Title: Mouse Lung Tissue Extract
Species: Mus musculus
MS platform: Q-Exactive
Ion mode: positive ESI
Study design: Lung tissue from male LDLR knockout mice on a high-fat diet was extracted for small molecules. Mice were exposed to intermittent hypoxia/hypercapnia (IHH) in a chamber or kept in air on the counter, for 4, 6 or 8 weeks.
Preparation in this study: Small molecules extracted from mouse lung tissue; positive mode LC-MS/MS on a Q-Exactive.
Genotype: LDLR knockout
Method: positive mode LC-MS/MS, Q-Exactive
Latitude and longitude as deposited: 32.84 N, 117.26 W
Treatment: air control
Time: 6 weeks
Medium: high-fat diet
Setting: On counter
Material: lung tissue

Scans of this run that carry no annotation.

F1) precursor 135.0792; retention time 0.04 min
mass|RelativeIntensity
135.0794|579
109.0398|24
107.0854|42
95.0854|27
95.0611|42
95.0557|42
94.0526|715
93.0696|43
93.0447|999
91.0543|37
84.0318|117
83.0239|32
81.0698|30
79.0542|30
56.0372|29

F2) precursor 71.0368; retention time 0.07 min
mass|RelativeIntensity
67.5102|227
60.9581|48
58.5050|41
57.0578|59
56.9652|999
55.0547|181

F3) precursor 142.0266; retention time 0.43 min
mass|RelativeIntensity
142.0280|38
136.9551|36
131.9745|656
131.0124|23
126.0929|32
126.0221|103
124.9378|59
116.9731|31
114.9666|29
113.9638|999
108.9585|106
101.0720|25
98.0601|88
96.0443|44
95.0614|69
90.9477|356
85.0292|24
84.9597|83
84.0453|30
72.9374|515
62.0067|24
56.9427|140

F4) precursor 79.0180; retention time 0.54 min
mass|RelativeIntensity
79.0219|29
77.0131|31
76.5153|214
74.9757|25
67.5102|235
58.5049|31
56.9652|999

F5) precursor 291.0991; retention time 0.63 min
mass|RelativeIntensity
268.8903|74
167.0898|93
166.0862|786
160.0441|24
160.0328|62
159.0276|999
149.0612|29
121.0842|90
120.0809|909
112.8970|34

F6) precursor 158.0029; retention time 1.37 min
mass|RelativeIntensity
153.9559|166
146.9614|323
141.9588|21
135.9455|163
131.9743|179
129.9806|22
128.9508|303
125.9610|108
125.0026|999
113.9637|286
111.9684|21
108.9582|44
107.9503|57
106.9919|308
105.9348|24
97.0076|373
90.9476|130
88.9684|88
78.9971|38
72.9373|102
57.0703|26
55.9349|299

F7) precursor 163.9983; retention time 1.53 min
mass|RelativeIntensity
142.9686|61
141.9806|229
140.9844|176
139.9823|999
138.0551|913
120.0823|108
118.9645|82
117.9677|61
117.0558|21
116.9663|582
98.9563|37
95.0492|147
82.9426|22
80.9459|149
75.0272|55
67.0545|308
61.0115|48

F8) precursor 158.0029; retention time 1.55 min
mass|RelativeIntensity
153.9559|164
146.9613|309
135.9455|167
131.9743|161
128.9508|327
125.9611|94
125.0026|999
123.9468|20
113.9637|206
108.9582|31
107.9504|56
106.9919|306
105.9348|21
97.0076|383
95.0854|41
90.9476|109
88.9684|72
78.9979|46
72.9373|88
57.0702|23
55.9348|280

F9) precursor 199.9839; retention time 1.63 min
mass|RelativeIntensity
194.9942|246
194.9444|265
177.9822|171
177.9585|178
176.9815|751
158.9633|246
158.0041|85
155.9769|217
153.9579|200
146.9614|659
135.9473|267
135.9375|67
131.9760|276
129.9971|90
128.9524|550
125.0041|144
115.9802|65
114.0565|170
100.0757|338
88.9689|63
74.0966|999
55.9352|64

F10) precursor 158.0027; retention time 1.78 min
mass|RelativeIntensity
153.9558|161
146.9614|299
135.9455|155
131.9744|129
128.9508|321
125.9610|110
125.0026|999
123.9453|23
113.9637|183
108.9583|41
107.9503|43
106.9919|323
105.9358|23
97.0076|375
90.9476|94
88.9684|90
78.9971|55
73.9458|20
72.9374|100
55.9349|303

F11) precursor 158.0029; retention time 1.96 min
mass|RelativeIntensity
153.9558|145
146.9613|289
135.9455|182
131.9743|90
128.9508|309
125.9609|102
125.0026|999
113.9637|127
108.9594|26
107.9504|40
106.9919|327
105.9350|24
97.0076|382
90.9476|97
88.9684|64
78.9971|42
72.9373|72
55.9348|287

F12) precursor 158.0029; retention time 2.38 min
mass|RelativeIntensity
153.9559|134
146.9614|274
135.9456|143
131.9745|76
128.9509|275
125.9612|87
125.0027|999
124.0465|30
113.9638|79
108.9594|29
107.9506|49
106.9920|300
105.9358|22
97.0077|351
90.9477|84
88.9684|70
83.0856|31
78.9972|42
72.9374|59
57.0708|24
55.9349|266
55.0551|22
